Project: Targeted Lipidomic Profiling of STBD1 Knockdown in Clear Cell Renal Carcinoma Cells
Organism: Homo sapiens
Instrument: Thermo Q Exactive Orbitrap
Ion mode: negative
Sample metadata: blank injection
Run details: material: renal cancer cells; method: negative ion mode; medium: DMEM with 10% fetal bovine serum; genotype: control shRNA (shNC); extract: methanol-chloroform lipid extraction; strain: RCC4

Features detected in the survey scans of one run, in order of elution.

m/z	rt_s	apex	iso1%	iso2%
500.853	1216	1.2e5	-	-
229.920	1219	1.3e5	-	-
231.931	1224	1.8e5	-	-
568.841	1227	1.3e5	-	-
367.907	1227	1.3e5	-	-
510.882	1229	3.5e5	-	-
442.894	1229	2.8e5	9	38
374.907	1229	2.0e5	-	-
636.828	1229	1.2e5	-	-
248.973	1230	1.5e7	5	-
578.869	1230	3.3e5	7	38
235.926	1230	3.1e5	-	-
646.857	1230	2.7e5	7	31
239.949	1230	1.4e5	-	-
439.889	1230	1.2e5	-	-
833.795	1232	1.1e6	-	-
947.772	1232	5.5e5	63	-
823.766	1232	4.1e5	-	-
714.844	1232	2.3e5	23	35
604.872	1232	2.2e5	-	-
782.832	1232	1.9e5	20	38
536.885	1232	1.9e5	-	-
740.847	1232	1.7e5	-	-
851.786	1232	1.7e5	-	-
468.897	1232	1.2e5	-	-
402.885	1232	1.2e5	-	-
588.898	1233	1.4e6	11	4
520.910	1233	1.3e6	11	3
452.923	1233	1.2e6	9	4
316.948	1233	1.1e6	7	3
656.886	1233	1.0e6	11	5
384.936	1233	9.6e5	7	4
724.873	1233	8.6e5	14	5
248.961	1233	7.8e5	6	-
792.861	1233	7.2e5	17	5
860.848	1233	5.1e5	17	-
928.836	1233	3.7e5	16	-
996.823	1233	2.6e5	20	-
1064.811	1233	1.7e5	18	-
850.820	1233	1.6e5	-	-
672.860	1233	1.6e5	-	-
918.807	1233	1.5e5	-	-
876.822	1233	1.4e5	21	-
808.835	1233	1.3e5	-	-
758.867	1235	1.3e5	-	-
934.792	1238	1.5e5	23	13
866.805	1238	1.5e5	-	-
730.830	1240	1.7e5	-	-
798.817	1240	1.6e5	-	-
662.843	1240	1.5e5	-	-
526.867	1240	1.5e5	-	-
594.855	1240	1.4e5	-	-
458.879	1240	1.4e5	-	-
322.905	1240	1.2e5	-	-
